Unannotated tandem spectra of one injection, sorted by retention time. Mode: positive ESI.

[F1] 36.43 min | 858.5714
No. | MZ | height
1 | 207.979 | 63
2 | 509.345 | 56
3 | 651.604 | 186
4 | 662.499 | 38
5 | 673.586 | 1000
6 | 760.625 | 134
7 | 771.624 | 645
8 | 840.627 | 82

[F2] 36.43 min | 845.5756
No. | MZ | height
1 | 163.111 | 159
2 | 184.073 | 195
3 | 219.174 | 1000
4 | 280.898 | 32
5 | 500.194 | 32
6 | 504.684 | 33
7 | 575.164 | 31
8 | 593.923 | 35
9 | 704.491 | 33

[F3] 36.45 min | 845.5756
No. | MZ | height
1 | 219.151 | 196
2 | 483.466 | 73
3 | 517.529 | 57
4 | 560.112 | 53
5 | 576.306 | 1000
6 | 577.305 | 33
7 | 632.318 | 717
8 | 660.676 | 135
9 | 688.403 | 97
10 | 689.438 | 33
11 | 704.592 | 44
12 | 721.699 | 128
13 | 730.419 | 40
14 | 745.390 | 37
15 | 753.186 | 60
16 | 759.555 | 35
17 | 763.795 | 61
18 | 782.549 | 58
19 | 783.807 | 35
20 | 785.591 | 50
21 | 786.573 | 396
22 | 787.735 | 71
23 | 802.016 | 61
24 | 802.673 | 120
25 | 809.591 | 52
26 | 811.760 | 62
27 | 827.658 | 446

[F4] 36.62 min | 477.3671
No. | MZ | height
1 | 129.005 | 9
2 | 160.132 | 7
3 | 165.015 | 8
4 | 197.023 | 27
5 | 208.061 | 14
6 | 235.107 | 37
7 | 249.308 | 19
8 | 257.032 | 7
9 | 259.117 | 7
10 | 269.304 | 21
11 | 279.248 | 8
12 | 323.321 | 22
13 | 336.399 | 18
14 | 337.391 | 9
15 | 341.224 | 17
16 | 343.406 | 21
17 | 356.138 | 12
18 | 359.203 | 7
19 | 362.320 | 8
20 | 366.177 | 8
21 | 369.204 | 14
22 | 392.992 | 19
23 | 394.027 | 8
24 | 395.268 | 18
25 | 414.172 | 11
26 | 417.264 | 25
27 | 419.354 | 47
28 | 434.339 | 30
29 | 444.461 | 12
30 | 445.961 | 14
31 | 450.527 | 14
32 | 459.322 | 204
33 | 460.235 | 102
34 | 461.218 | 48
35 | 464.091 | 22
36 | 477.365 | 1000

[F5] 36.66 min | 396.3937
No. | MZ | height
1 | 101.116 | 60
2 | 110.072 | 53
3 | 122.981 | 59
4 | 136.183 | 45
5 | 141.121 | 97
6 | 158.108 | 51
7 | 175.125 | 51
8 | 188.060 | 104
9 | 219.058 | 60
10 | 221.260 | 78
11 | 222.836 | 447
12 | 224.085 | 144
13 | 233.263 | 43
14 | 235.749 | 64
15 | 239.271 | 73
16 | 241.060 | 97
17 | 246.072 | 59
18 | 281.328 | 71
19 | 284.025 | 98
20 | 295.163 | 62
21 | 296.720 | 93
22 | 306.301 | 83
23 | 310.849 | 238
24 | 311.719 | 52
25 | 321.002 | 85
26 | 322.201 | 43
27 | 336.214 | 323
28 | 337.390 | 128
29 | 338.278 | 158
30 | 349.263 | 152
31 | 351.341 | 344
32 | 364.409 | 155
33 | 368.198 | 97
34 | 378.346 | 663
35 | 379.163 | 270
36 | 396.397 | 1000

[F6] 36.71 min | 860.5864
No. | MZ | height
1 | 207.991 | 184
2 | 328.282 | 49
3 | 466.517 | 54
4 | 509.223 | 98
5 | 510.174 | 139
6 | 516.419 | 49
7 | 532.349 | 43
8 | 534.543 | 62
9 | 573.328 | 49
10 | 579.274 | 62
11 | 653.625 | 195
12 | 673.601 | 71
13 | 674.629 | 55
14 | 675.585 | 1000
15 | 676.565 | 94
16 | 677.563 | 74
17 | 693.635 | 48
18 | 719.805 | 59
19 | 720.569 | 73
20 | 737.566 | 132
21 | 742.524 | 94
22 | 762.657 | 325
23 | 772.556 | 91
24 | 773.679 | 746
25 | 774.679 | 93
26 | 785.095 | 74
27 | 801.607 | 527
28 | 802.502 | 118
29 | 804.628 | 51
30 | 806.962 | 57
31 | 815.598 | 44
32 | 816.657 | 89
33 | 817.560 | 194
34 | 838.062 | 68
35 | 842.627 | 380
36 | 843.779 | 54

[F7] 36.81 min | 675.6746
No. | MZ | height
1 | 184.029 | 416
2 | 233.256 | 131
3 | 243.174 | 145
4 | 291.177 | 228
5 | 296.906 | 128
6 | 313.295 | 129
7 | 338.320 | 393
8 | 341.160 | 557
9 | 353.079 | 295
10 | 354.037 | 248
11 | 373.281 | 321
12 | 447.939 | 296
13 | 455.364 | 167
14 | 457.414 | 874
15 | 461.262 | 458
16 | 471.727 | 313
17 | 475.329 | 345
18 | 508.207 | 297
19 | 512.228 | 172
20 | 524.338 | 285
21 | 525.207 | 432
22 | 525.937 | 119
23 | 527.441 | 289
24 | 551.226 | 201
25 | 567.317 | 425
26 | 571.446 | 279
27 | 577.717 | 159
28 | 587.559 | 140
29 | 601.462 | 141
30 | 617.126 | 375
31 | 631.241 | 829
32 | 634.562 | 203
33 | 635.626 | 293
34 | 640.265 | 610
35 | 657.701 | 1000
36 | 658.371 | 314

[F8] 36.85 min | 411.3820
No. | MZ | height
1 | 109.114 | 191
2 | 112.087 | 13
3 | 127.113 | 130
4 | 153.197 | 37
5 | 208.248 | 22
6 | 217.042 | 377
7 | 257.167 | 35
8 | 281.170 | 79
9 | 282.206 | 63
10 | 285.295 | 15
11 | 307.157 | 31
12 | 315.134 | 57
13 | 325.374 | 34
14 | 329.389 | 113
15 | 339.255 | 32
16 | 347.188 | 67
17 | 348.332 | 49
18 | 349.284 | 34
19 | 355.357 | 161
20 | 369.079 | 257
21 | 393.408 | 315
22 | 402.336 | 137
23 | 411.377 | 1000

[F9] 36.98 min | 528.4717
No. | MZ | height
1 | 217.220 | 88
2 | 265.122 | 80
3 | 269.169 | 90
4 | 270.895 | 171
5 | 325.179 | 88
6 | 359.291 | 61
7 | 363.072 | 109
8 | 365.122 | 64
9 | 369.285 | 63
10 | 386.114 | 121
11 | 391.344 | 96
12 | 398.792 | 80
13 | 407.303 | 88
14 | 419.726 | 203
15 | 425.437 | 156
16 | 437.362 | 118
17 | 443.520 | 386
18 | 444.168 | 78
19 | 447.358 | 310
20 | 449.684 | 74
21 | 465.338 | 495
22 | 468.182 | 241
23 | 469.804 | 92
24 | 470.538 | 1000
25 | 483.427 | 857
26 | 484.485 | 222
27 | 486.721 | 109
28 | 487.807 | 126
29 | 492.525 | 297
30 | 493.417 | 188
31 | 506.414 | 227
32 | 508.352 | 224
33 | 510.400 | 679
34 | 511.381 | 413
35 | 512.323 | 365
36 | 520.285 | 275

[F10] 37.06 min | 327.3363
No. | MZ | height
1 | 174.983 | 52
2 | 213.259 | 31
3 | 250.971 | 1000
4 | 265.250 | 32
5 | 267.241 | 44
6 | 269.154 | 32
7 | 275.272 | 32
8 | 282.222 | 54
9 | 309.263 | 176

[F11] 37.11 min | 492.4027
No. | MZ | height
1 | 270.190 | 398
2 | 341.912 | 18
3 | 429.045 | 20
4 | 429.690 | 18
5 | 447.368 | 463
6 | 474.531 | 37
7 | 475.447 | 61
8 | 492.398 | 1000

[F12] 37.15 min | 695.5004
No. | MZ | height
1 | 145.169 | 157
2 | 157.073 | 137
3 | 161.172 | 255
4 | 164.964 | 155
5 | 169.187 | 194
6 | 171.101 | 177
7 | 175.093 | 79
8 | 181.150 | 109
9 | 183.159 | 112
10 | 185.107 | 78
11 | 187.089 | 161
12 | 197.164 | 147
13 | 201.116 | 206
14 | 207.028 | 90
15 | 211.172 | 106
16 | 213.108 | 173
17 | 215.167 | 78
18 | 225.077 | 101
19 | 227.178 | 88
20 | 231.188 | 107
21 | 233.197 | 80
22 | 239.163 | 170
23 | 283.203 | 158
24 | 295.721 | 87
25 | 311.322 | 142
26 | 318.308 | 79
27 | 324.183 | 91
28 | 367.414 | 234
29 | 385.291 | 1000
30 | 393.325 | 144
31 | 413.370 | 155
32 | 494.559 | 136
33 | 597.526 | 325
34 | 610.670 | 89
35 | 637.451 | 85
36 | 677.688 | 82

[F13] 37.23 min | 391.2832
No. | MZ | height
1 | 113.151 | 219
2 | 149.031 | 693
3 | 163.051 | 59
4 | 167.079 | 86
5 | 195.193 | 63
6 | 201.225 | 45
7 | 261.156 | 141
8 | 279.185 | 1000
9 | 289.298 | 80
10 | 294.984 | 32
11 | 302.277 | 51
12 | 309.131 | 69
13 | 310.316 | 58
14 | 331.169 | 97
15 | 333.370 | 31
16 | 335.230 | 79
17 | 373.303 | 284
18 | 374.360 | 94

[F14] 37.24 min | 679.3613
No. | MZ | height
1 | 213.170 | 89
2 | 215.123 | 58
3 | 297.259 | 112
4 | 309.306 | 216
5 | 311.241 | 78
6 | 313.131 | 134
7 | 323.385 | 66
8 | 365.340 | 125
9 | 373.333 | 36
10 | 386.190 | 110
11 | 398.458 | 76
12 | 408.214 | 184
13 | 409.194 | 65
14 | 413.427 | 41
15 | 431.247 | 86
16 | 457.340 | 68
17 | 483.362 | 71
18 | 494.555 | 81
19 | 496.703 | 175
20 | 529.332 | 100
21 | 535.461 | 111
22 | 538.326 | 110
23 | 539.058 | 55
24 | 577.216 | 86
25 | 605.469 | 313
26 | 629.299 | 48
27 | 633.700 | 461
28 | 637.297 | 246
29 | 643.593 | 162
30 | 645.331 | 80
31 | 661.572 | 1000
32 | 662.577 | 428
33 | 663.538 | 84

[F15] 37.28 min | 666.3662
No. | MZ | height
1 | 215.143 | 30
2 | 223.051 | 38
3 | 271.205 | 80
4 | 279.114 | 103
5 | 335.176 | 101
6 | 433.153 | 60
7 | 453.122 | 84
8 | 509.185 | 405
9 | 565.247 | 127
10 | 621.310 | 1000

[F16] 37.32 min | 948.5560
No. | MZ | height
1 | 196.924 | 37
2 | 251.960 | 36
3 | 304.864 | 38
4 | 326.924 | 38
5 | 331.111 | 33
6 | 346.907 | 33
7 | 367.782 | 35
8 | 509.202 | 227
9 | 510.204 | 354
10 | 511.208 | 219
11 | 531.184 | 41
12 | 532.186 | 71
13 | 533.191 | 53
14 | 535.107 | 35
15 | 549.204 | 35
16 | 550.208 | 51
17 | 687.604 | 37
18 | 706.247 | 31
19 | 860.424 | 114
20 | 861.431 | 1000
21 | 862.431 | 111

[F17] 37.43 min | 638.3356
No. | MZ | height
1 | 119.107 | 39
2 | 135.144 | 41
3 | 346.897 | 44
4 | 393.084 | 189
5 | 394.084 | 68
6 | 431.177 | 125
7 | 432.182 | 145
8 | 470.117 | 85
9 | 520.669 | 52
10 | 525.178 | 96
11 | 526.183 | 397
12 | 581.245 | 154
13 | 582.245 | 1000
14 | 622.694 | 46

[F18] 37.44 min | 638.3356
No. | MZ | height
1 | 431.223 | 72
2 | 526.406 | 45
3 | 580.455 | 35
4 | 581.400 | 250
5 | 582.299 | 1000
6 | 582.971 | 33
7 | 594.130 | 71
8 | 604.349 | 37
9 | 622.740 | 33

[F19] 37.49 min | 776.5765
No. | MZ | height
1 | 184.102 | 122
2 | 591.463 | 31
3 | 649.421 | 36
4 | 678.707 | 153
5 | 734.004 | 70
6 | 758.632 | 1000
7 | 759.570 | 50

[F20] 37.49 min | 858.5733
No. | MZ | height
1 | 91.055 | 33
2 | 93.070 | 46
3 | 95.086 | 68
4 | 109.100 | 39
5 | 110.021 | 115
6 | 117.069 | 31
7 | 120.966 | 446
8 | 131.085 | 42
9 | 164.930 | 36
10 | 184.073 | 205
11 | 207.998 | 1000
12 | 341.306 | 35
13 | 443.254 | 35
14 | 487.220 | 58
15 | 509.203 | 401
16 | 531.183 | 65
17 | 651.540 | 30
18 | 673.514 | 82
19 | 760.413 | 53
20 | 771.483 | 50

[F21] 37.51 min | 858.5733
No. | MZ | height
1 | 207.996 | 155
2 | 402.377 | 38
3 | 509.183 | 329
4 | 574.494 | 38
5 | 651.633 | 265
6 | 673.549 | 1000
7 | 718.494 | 35
8 | 760.616 | 262
9 | 771.584 | 823
10 | 799.017 | 58
11 | 799.682 | 60
12 | 815.365 | 65
13 | 826.672 | 43
14 | 840.863 | 89

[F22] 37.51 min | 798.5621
No. | MZ | height
1 | 101.109 | 33
2 | 146.982 | 137
3 | 184.073 | 556
4 | 211.798 | 31
5 | 219.175 | 43
6 | 228.280 | 30
7 | 288.979 | 31
8 | 313.272 | 34
9 | 615.495 | 1000
10 | 716.378 | 37
11 | 739.485 | 81

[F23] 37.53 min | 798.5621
No. | MZ | height
1 | 184.113 | 58
2 | 526.385 | 36
3 | 544.333 | 54
4 | 615.646 | 151
5 | 657.514 | 63
6 | 739.556 | 1000
7 | 740.615 | 39
8 | 755.744 | 53
9 | 780.653 | 119

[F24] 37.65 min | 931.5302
No. | MZ | height
1 | 199.126 | 67
2 | 227.162 | 37
3 | 283.157 | 36
4 | 311.175 | 159
5 | 365.333 | 44
6 | 375.160 | 35
7 | 385.306 | 125
8 | 409.102 | 40
9 | 461.134 | 38
10 | 526.369 | 65
11 | 608.420 | 55
12 | 625.723 | 38
13 | 643.147 | 48
14 | 648.593 | 49
15 | 655.392 | 43
16 | 669.584 | 36
17 | 671.543 | 1000
18 | 673.410 | 75
19 | 689.540 | 101
20 | 746.621 | 56
21 | 775.806 | 43
22 | 790.845 | 35
23 | 811.514 | 47
24 | 816.387 | 49
25 | 820.638 | 44
26 | 828.561 | 38
27 | 840.658 | 50
28 | 844.532 | 58
29 | 846.707 | 65
30 | 874.045 | 69
31 | 875.657 | 39
32 | 886.686 | 98
33 | 909.200 | 62
34 | 912.682 | 81
35 | 913.546 | 100
36 | 922.003 | 33

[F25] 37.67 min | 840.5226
No. | MZ | height
1 | 207.961 | 45
2 | 341.326 | 110
3 | 447.351 | 45
4 | 464.376 | 56
5 | 465.521 | 36
6 | 482.268 | 73
7 | 588.512 | 148
8 | 604.489 | 35
9 | 606.502 | 428
10 | 622.406 | 65
11 | 633.611 | 81
12 | 655.649 | 131
13 | 681.652 | 99
14 | 699.677 | 304
15 | 717.497 | 62
16 | 742.743 | 173
17 | 753.539 | 119
18 | 755.406 | 64
19 | 763.538 | 31
20 | 779.564 | 204
21 | 782.778 | 78
22 | 804.729 | 208
23 | 822.531 | 1000
24 | 823.225 | 55

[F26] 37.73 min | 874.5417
No. | MZ | height
1 | 223.973 | 32
2 | 526.402 | 41
3 | 548.422 | 37
4 | 621.327 | 47
5 | 671.834 | 34
6 | 689.743 | 559
7 | 694.597 | 34
8 | 719.642 | 40
9 | 733.583 | 46
10 | 769.528 | 103
11 | 782.954 | 49
12 | 787.653 | 260
13 | 798.786 | 38
14 | 814.853 | 33
15 | 817.858 | 42
16 | 831.970 | 53
17 | 838.680 | 35
18 | 842.708 | 73
19 | 856.654 | 1000
20 | 857.543 | 30
21 | 858.936 | 48
22 | 864.928 | 38
23 | 866.393 | 53
24 | 874.542 | 180

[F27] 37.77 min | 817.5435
No. | MZ | height
1 | 184.019 | 63
2 | 335.356 | 124
3 | 353.288 | 143
4 | 379.967 | 105
5 | 385.162 | 56
6 | 391.327 | 101
7 | 400.348 | 114
8 | 462.180 | 353
9 | 465.467 | 92
10 | 479.116 | 306
11 | 481.272 | 382
12 | 490.477 | 83
13 | 496.535 | 178
14 | 520.564 | 63
15 | 521.251 | 114
16 | 551.372 | 218
17 | 583.395 | 464
18 | 629.367 | 145
19 | 632.500 | 513
20 | 637.330 | 399
21 | 650.808 | 130
22 | 655.956 | 95
23 | 676.563 | 92
24 | 690.550 | 105
25 | 719.624 | 194
26 | 721.813 | 224
27 | 730.650 | 128
28 | 751.322 | 136
29 | 757.683 | 295
30 | 758.571 | 275
31 | 781.573 | 50
32 | 799.602 | 1000
33 | 800.353 | 139
34 | 803.516 | 311

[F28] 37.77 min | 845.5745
No. | MZ | height
1 | 120.119 | 40
2 | 163.111 | 368
3 | 170.186 | 35
4 | 184.073 | 121
5 | 219.174 | 1000
6 | 296.985 | 43
7 | 346.174 | 151
8 | 364.186 | 146
9 | 396.928 | 34
10 | 444.513 | 47
11 | 476.147 | 36
12 | 661.392 | 34
13 | 662.483 | 67

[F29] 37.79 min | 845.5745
No. | MZ | height
1 | 219.123 | 74
2 | 470.398 | 96
3 | 526.371 | 74
4 | 632.404 | 343
5 | 660.562 | 100
6 | 688.458 | 1000
7 | 715.950 | 34
8 | 744.619 | 114
9 | 747.726 | 43
10 | 786.491 | 91
11 | 827.646 | 117

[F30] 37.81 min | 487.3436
No. | MZ | height
1 | 206.077 | 46
2 | 208.012 | 89
3 | 292.257 | 34
4 | 348.328 | 413
5 | 386.249 | 68
6 | 404.273 | 270
7 | 469.355 | 829
8 | 470.348 | 1000
9 | 471.334 | 92
10 | 487.339 | 603

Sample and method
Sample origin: Mus musculus
Acquired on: LTQ Orbitrap Velos
Preparation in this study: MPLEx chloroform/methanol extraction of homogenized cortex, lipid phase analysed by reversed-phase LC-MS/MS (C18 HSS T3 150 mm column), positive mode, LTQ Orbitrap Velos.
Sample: time: 2 days; treatment: West Nile virus E218A mutant; strain: C57BL/6J; method: LC-MS/MS lipidomics, positive mode, C18 150 mm; extract: MPLEx chloroform/methanol, lipid phase; material: brain cortex
Study: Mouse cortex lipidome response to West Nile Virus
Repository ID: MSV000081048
